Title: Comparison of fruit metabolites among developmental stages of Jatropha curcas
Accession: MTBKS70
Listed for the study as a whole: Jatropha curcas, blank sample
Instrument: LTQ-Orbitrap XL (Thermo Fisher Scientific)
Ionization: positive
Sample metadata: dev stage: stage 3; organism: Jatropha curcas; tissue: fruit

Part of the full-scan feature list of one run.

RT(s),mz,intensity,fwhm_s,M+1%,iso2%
744,136.061,1.1e5,7,-,-
744,136.062,9.1e4,9,-,-
744,270.155,7.2e4,9,-,-
744,232.022,5.7e4,70,-,-
744,548.597,4.7e4,13,-,-
744,167.013,4.6e4,39,-,-
744,178.027,4.3e4,39,-,-
745,269.081,2.0e5,122,9,-
745,250.051,1.9e5,70,-,-
745,253.128,1.4e5,9,-,-
745,209.024,1.0e5,20,-,-
745,227.035,9.3e4,39,-,-
745,268.061,5.8e4,41,-,-
747,195.063,1.1e5,163,-,-
747,199.029,9.6e4,145,-,-
747,237.087,7.0e4,7,-,-
747,600.178,6.1e4,9,-,-
747,174.118,5.0e4,6,-,-
749,171.029,1.4e5,6,-,-
749,139.050,5.9e4,11,-,-
749,201.008,5.9e4,146,-,-
749,415.448,4.3e4,11,-,-
751,355.030,7.2e4,30,-,-
751,348.176,6.2e4,7,-,-
751,384.098,5.9e4,15,75,-
751,235.081,5.6e4,11,-,-
751,534.109,4.9e4,24,-,-
753,206.531,2.8e5,17,-,-
753,449.069,2.4e5,11,-,-
753,431.059,1.2e5,10,-,-
753,198.542,1.1e5,17,-,-
753,367.082,9.2e4,11,-,-
753,276.050,7.0e4,10,-,-
753,153.018,4.5e4,29,-,-
753,254.102,4.3e4,13,-,-
755,352.055,4.0e5,23,-,-
755,357.040,3.2e5,29,15,-
755,214.517,2.1e5,29,18,-
755,976.453,1.8e5,27,112,-
755,344.066,1.4e5,14,-,-
755,261.144,7.2e4,8,-,-
755,417.097,5.4e4,27,-,-
755,1143.492,4.6e4,21,-,-
755,869.178,4.6e4,8,-,-
755,191.103,4.2e4,13,-,-
755,447.035,3.9e4,25,-,-
757,518.092,3.2e5,21,45,-
757,689.114,2.5e5,21,-,-
757,684.188,2.5e5,19,-,-
757,360.041,1.5e5,23,-,-
757,850.669,1.4e5,18,75,-
757,526.078,1.4e5,21,49,-
757,941.356,9.6e4,25,48,-
757,510.104,9.5e4,21,-,-
757,203.139,7.1e4,8,-,-
757,547.067,6.5e4,23,-,-
757,333.089,5.5e4,18,-,-
757,333.071,4.5e4,18,-,-
757,464.176,4.3e4,10,-,-
757,1025.194,3.8e4,14,-,-
759,692.116,1.2e5,19,35,-
759,676.141,8.0e4,19,71,-
759,186.076,6.3e4,33,-,-
759,858.655,6.3e4,16,-,-
759,350.120,5.6e4,21,-,-
759,378.045,3.8e4,31,-,-
761,127.039,3.8e5,16,-,-
761,684.130,3.2e5,19,47,-
761,180.087,2.3e5,27,-,-
761,1021.189,2.0e5,19,-,-
761,152.057,1.9e5,8,-,-
761,446.152,8.7e4,16,-,-
761,842.178,5.7e4,18,-,-
761,704.115,5.6e4,19,-,-
761,1191.211,4.8e4,16,-,-
761,1182.242,4.5e4,14,-,-
761,349.071,3.9e4,23,-,-
761,269.088,3.8e4,10,-,-
762,503.103,2.7e5,16,21,-
762,850.167,1.9e5,19,-,-
762,616.173,1.7e5,8,30,-
762,1014.258,1.6e5,18,46,-
762,859.136,1.3e5,19,41,-
762,477.124,1.0e5,16,-,-
762,1016.204,9.8e4,16,-,-
762,1353.264,9.6e4,18,59,28
762,778.226,7.2e4,12,-,-
762,989.263,5.1e4,10,72,-
762,948.248,4.1e4,12,-,-
762,351.092,4.1e4,18,-,-
762,1190.229,3.8e4,12,96,-
762,199.247,3.7e4,31,-,-
765,811.272,3.2e5,12,30,8
765,512.161,3.1e5,14,28,-
765,657.188,2.3e5,12,28,-
765,819.241,2.2e5,12,29,-
765,844.236,1.8e5,12,30,-
765,376.124,1.5e5,21,15,-
765,981.294,1.5e5,12,36,-
765,1006.289,1.4e5,12,46,-
765,973.325,1.4e5,12,-,-
765,189.123,1.4e5,10,-,-
765,827.209,1.3e5,12,36,-
765,289.092,1.0e5,16,-,-
765,1346.333,9.8e4,16,68,-
765,172.032,8.9e4,19,-,-
765,350.099,8.2e4,21,-,-
765,385.170,7.8e4,14,-,-
765,521.198,7.5e4,8,-,-
765,674.214,7.3e4,12,32,-
765,1143.346,6.1e4,10,-,-
765,836.267,6.0e4,6,-,-
765,505.176,5.8e4,10,-,-
765,1024.191,5.6e4,16,-,-
765,343.124,5.1e4,14,-,-
765,1135.377,5.0e4,8,-,-
765,1329.306,4.6e4,12,77,-
765,1168.342,4.4e4,10,-,-
765,685.191,4.3e4,19,-,-
765,364.124,3.8e4,18,-,-
765,667.229,3.7e4,10,-,-
765,1151.316,3.7e4,8,-,-
766,371.037,3.5e5,25,12,9
766,703.112,2.3e5,19,-,-
766,1022.192,9.5e4,19,-,-
766,858.153,9.5e4,16,-,-
766,258.145,6.6e4,10,-,-
766,692.617,6.1e4,19,71,-
766,1142.490,6.0e4,21,129,-
766,1182.744,4.7e4,14,99,-
766,842.680,4.6e4,16,-,-
766,1309.531,3.9e4,18,-,-
768,200.128,2.2e5,14,8,-
768,1016.706,9.5e4,18,-,-
768,697.083,9.3e4,19,-,-
768,690.118,6.4e4,21,-,-
768,102.090,4.9e4,29,-,-
768,529.066,3.6e4,18,-,-
770,618.166,2.6e5,10,34,-
770,638.150,2.4e5,10,26,-
770,352.557,1.2e5,23,-,-
770,404.048,1.1e5,29,-,-
770,215.536,1.1e5,29,-,-
770,227.044,6.6e4,12,-,-
770,510.605,5.9e4,19,-,-
770,360.543,5.1e4,21,-,-
770,207.033,4.9e4,14,-,-
770,808.172,4.8e4,8,-,-
770,977.955,4.4e4,14,-,-
770,375.050,3.8e4,14,-,-
772,449.069,2.2e5,14,17,-
772,431.058,9.9e4,12,-,-
772,367.081,9.6e4,14,-,-
772,383.145,6.7e4,8,-,-
772,284.134,5.2e4,10,-,-
774,261.144,1.3e5,10,-,-
774,235.185,6.1e4,45,-,-
774,659.290,5.5e4,10,90,-
776,491.198,4.8e4,10,-,-
776,253.128,4.1e4,6,-,-
776,256.118,4.0e4,10,-,-
778,503.282,1.0e5,10,-,-
778,188.092,9.3e4,12,-,-
778,306.166,6.3e4,8,-,-
778,268.061,6.1e4,32,-,-
780,250.051,1.7e5,41,20,-
780,203.139,1.5e5,10,-,-
780,223.058,1.2e5,76,-,-
780,209.024,8.6e4,49,-,-
780,190.995,6.1e4,38,-,-
780,237.019,5.2e4,36,-,-
782,176.032,1.9e5,78,-,-
782,297.058,1.3e5,80,10,-
782,195.063,1.0e5,76,-,-
782,151.096,8.5e4,57,-,-
782,227.035,7.8e4,39,-,-
782,182.985,7.7e4,236,-,-
782,236.089,5.6e4,68,-,-
782,181.011,5.5e4,61,-,-
782,139.531,5.2e4,10,-,-
782,282.155,4.8e4,12,-,-
782,371.145,4.5e4,20,-,-
782,203.053,4.3e4,57,-,-
782,509.199,4.3e4,12,-,-
784,177.034,4.4e5,16,6,-
784,204.027,3.0e5,76,5,-
784,269.081,1.7e5,39,10,-
784,329.139,5.3e4,30,-,-
786,189.123,2.8e5,10,-,-
786,232.022,4.7e4,57,-,-
786,178.027,4.0e4,53,-,-
788,314.144,1.6e5,8,-,-
788,205.113,7.3e4,6,-,-
788,290.171,7.0e4,8,-,-
788,512.161,5.9e4,12,-,-
788,135.065,4.5e4,8,-,-
790,303.105,5.5e4,10,-,-
790,419.214,4.7e4,10,-,-
790,149.081,3.8e4,10,-,-
792,538.127,4.3e5,10,18,10
792,352.103,1.8e5,12,15,-
792,326.181,8.2e4,8,-,-
792,206.102,6.8e4,12,-,-
792,190.050,6.5e4,12,-,-
792,190.144,5.6e4,12,-,-
792,319.079,4.2e4,10,-,-
792,546.613,4.1e4,16,-,-
792,163.000,3.7e4,26,-,-
794,166.121,1.5e5,10,-,-
794,682.182,1.4e5,12,33,-
794,537.103,9.6e4,14,23,-
794,227.044,7.8e4,10,-,-
794,153.018,6.7e4,12,-,-
794,449.224,5.9e4,8,-,-
794,352.055,5.6e4,12,-,-
794,976.452,5.5e4,18,-,-
796,171.029,1.8e5,14,-,-
796,159.076,1.1e5,10,-,-
796,146.081,8.0e4,12,-,-
796,411.951,6.5e4,78,-,-
796,365.145,4.2e4,8,-,-
798,171.149,4.5e5,492,-,-
798,206.531,1.7e5,12,-,-
798,357.040,1.1e5,10,-,-
798,689.114,1.1e5,14,31,-
798,196.154,8.2e4,25,-,-
798,398.066,5.5e4,10,-,-
798,156.138,5.0e4,12,-,-
798,185.117,4.4e4,71,-,-
798,276.049,4.3e4,16,-,-
798,428.027,4.0e4,8,-,-
800,665.156,5.9e4,8,-,-
800,417.097,5.2e4,10,-,-
802,212.092,1.6e5,12,-,-
802,346.197,1.0e5,8,16,-
802,125.986,6.9e4,76,-,-
802,553.261,5.4e4,72,-,-
802,618.166,4.6e4,8,-,-
804,548.597,4.5e4,25,-,-
804,262.165,3.9e4,18,-,-
806,172.153,5.2e4,274,-,-
806,194.042,3.7e4,78,-,-
808,510.022,1.3e5,16,17,-
808,512.161,9.3e4,10,-,-
808,430.065,5.2e4,16,-,-
808,492.995,4.8e4,12,-,-
808,207.086,3.7e4,10,-,-
810,527.048,8.3e4,14,-,-
812,430.192,4.6e4,8,-,-
812,269.113,3.9e4,8,-,-
814,141.959,7.1e4,80,-,-
814,235.186,5.6e4,26,-,-
814,178.037,3.9e4,50,-,-
815,130.526,8.7e4,56,-,-
817,551.351,1.4e5,336,-,-
817,206.048,1.3e5,10,-,-
817,253.118,4.9e4,6,-,-
819,419.213,8.4e4,8,-,-
819,1146.754,8.2e4,37,72,-
819,297.039,7.0e4,81,-,-
819,180.124,5.8e4,8,-,-
819,564.268,5.7e4,29,60,-
819,370.113,4.7e4,12,-,-
819,208.191,4.2e4,43,-,-
819,208.060,3.8e4,10,-,-
821,127.039,3.2e5,14,7,-
821,215.139,9.1e4,23,-,-
821,172.018,3.8e4,16,-,-
823,166.123,3.5e5,10,-,-
823,298.114,6.1e4,8,-,-
823,184.133,5.5e4,56,-,-
825,520.261,1.6e5,8,-,-
825,351.111,5.6e4,13,-,-
825,214.517,5.0e4,19,-,-
825,207.985,5.0e4,54,-,-
827,217.155,3.0e5,10,7,-
827,403.045,2.5e5,13,13,-
827,447.208,1.2e5,9,-,-
827,682.182,1.0e5,9,-,-
827,449.069,9.4e4,13,-,-
827,227.044,8.3e4,9,-,-
827,689.114,8.0e4,9,-,-
827,144.065,8.0e4,13,-,-
827,371.037,5.0e4,13,-,-
827,276.049,3.7e4,13,-,-
829,355.063,1.3e5,13,-,-
829,537.103,7.8e4,13,-,-
829,253.118,7.2e4,9,-,-
829,206.531,5.9e4,13,-,-
829,976.452,5.6e4,9,103,-
829,259.129,5.4e4,13,-,-
829,153.018,4.0e4,13,-,-
831,512.160,3.0e5,10,18,-
833,519.092,8.6e4,9,-,-
833,417.197,4.8e4,10,-,-
833,552.354,4.3e4,21,-,-
835,345.144,8.2e4,8,-,-
835,199.180,7.4e4,270,-,-
837,173.076,2.7e5,10,31,-
837,433.229,2.6e5,8,-,-
837,150.073,1.1e5,8,-,-
837,348.176,7.5e4,13,-,-
837,375.187,3.8e4,12,-,-
839,411.700,8.5e4,27,-,-
839,201.008,6.8e4,87,-,-
839,418.171,6.1e4,10,-,-
839,267.134,4.7e4,8,-,-
841,251.034,2.2e5,85,-,-
841,563.933,6.0e4,13,-,-
842,547.237,2.5e5,8,80,-
842,1118.723,1.6e5,87,68,-
842,385.092,7.0e4,76,-,-
842,162.070,6.8e4,54,-,-
842,233.024,5.4e4,85,-,-
842,342.176,5.1e4,8,-,-
842,101.060,4.3e4,13,-,-
842,349.107,3.8e4,8,-,-
844,163.096,1.9e5,8,-,-
844,145.086,1.3e5,9,-,-
844,325.149,1.0e5,9,-,-
844,297.108,1.0e5,9,-,-
844,1139.652,4.0e4,52,-,-
846,350.193,1.1e5,8,-,-
848,240.134,1.0e5,7,-,-
848,629.951,7.3e4,9,-,-
848,503.246,6.3e4,7,-,-
848,329.128,5.4e4,7,-,-
848,376.171,5.4e4,7,-,-
848,216.159,5.3e4,11,-,-
848,232.041,4.6e4,7,-,-
850,315.029,3.0e5,11,12,-
850,361.034,2.6e5,11,11,-
850,267.047,2.5e5,9,-,-
850,513.082,1.5e5,7,-,-
850,183.036,1.3e5,9,12,-
850,613.098,1.2e5,9,-,-
850,157.050,9.8e4,9,-,-
850,199.060,9.6e4,11,-,-
850,449.087,8.5e4,11,-,-
850,162.523,8.5e4,9,-,-
850,559.087,6.6e4,7,-,-
850,264.039,6.6e4,7,-,-
850,235.185,5.9e4,101,-,-
850,344.990,5.2e4,9,-,-
850,375.087,4.7e4,9,-,-
850,121.028,4.4e4,7,-,-
850,168.066,4.1e4,13,-,-
850,549.103,4.1e4,9,-,-
850,111.044,4.0e4,11,-,-
852,606.166,1.2e5,7,-,-
852,415.045,1.1e5,11,-,-
852,149.060,7.7e4,7,-,-
852,982.452,7.3e4,9,95,-
852,706.182,6.9e4,7,-,-
852,153.017,6.6e4,9,-,-
852,171.528,6.3e4,9,-,-
852,233.044,6.3e4,7,-,-
852,212.531,5.9e4,13,-,-
852,456.072,5.7e4,9,-,-
852,305.123,5.1e4,9,-,-
852,235.175,4.9e4,95,-,-
852,461.050,4.3e4,7,-,-
854,467.082,1.3e5,11,18,-
854,138.112,1.3e5,10,-,-
854,166.144,1.3e5,10,-,-
854,103.075,1.2e5,10,-,-
854,143.068,1.1e5,10,-,-
854,153.018,8.8e4,13,-,-
854,485.050,6.9e4,10,-,-
858,296.824,2.0e5,8,-,-
858,182.081,1.1e5,10,-,-
858,320.134,9.5e4,10,-,-
858,609.066,9.4e4,8,-,-
858,709.083,7.4e4,8,-,-
858,290.171,5.9e4,12,-,-
858,444.732,5.9e4,8,-,-
858,141.055,4.9e4,8,-,-
860,301.050,3.7e5,13,11,-
860,535.030,2.9e5,10,-,-
860,545.072,2.2e5,10,22,-
860,171.029,1.8e5,14,-,-
860,1123.678,1.7e5,97,62,27
860,317.182,1.1e5,8,-,-
860,173.076,9.6e4,10,-,-
860,307.001,9.2e4,10,-,-
860,541.615,8.9e4,33,-,-
860,166.531,8.9e4,10,-,-
860,345.144,8.6e4,8,-,-
860,401.029,7.5e4,10,-,-
860,146.018,7.0e4,12,-,-
860,365.008,6.9e4,8,-,-
860,361.139,6.0e4,8,-,-
860,527.061,5.4e4,8,-,-
860,326.008,4.2e4,10,-,-
860,256.020,3.8e4,10,-,-
861,127.039,3.2e5,8,-,-
861,383.019,3.1e5,10,-,-
861,181.073,2.3e5,8,21,-
861,367.150,1.7e5,8,-,-
861,545.944,9.0e4,25,88,-
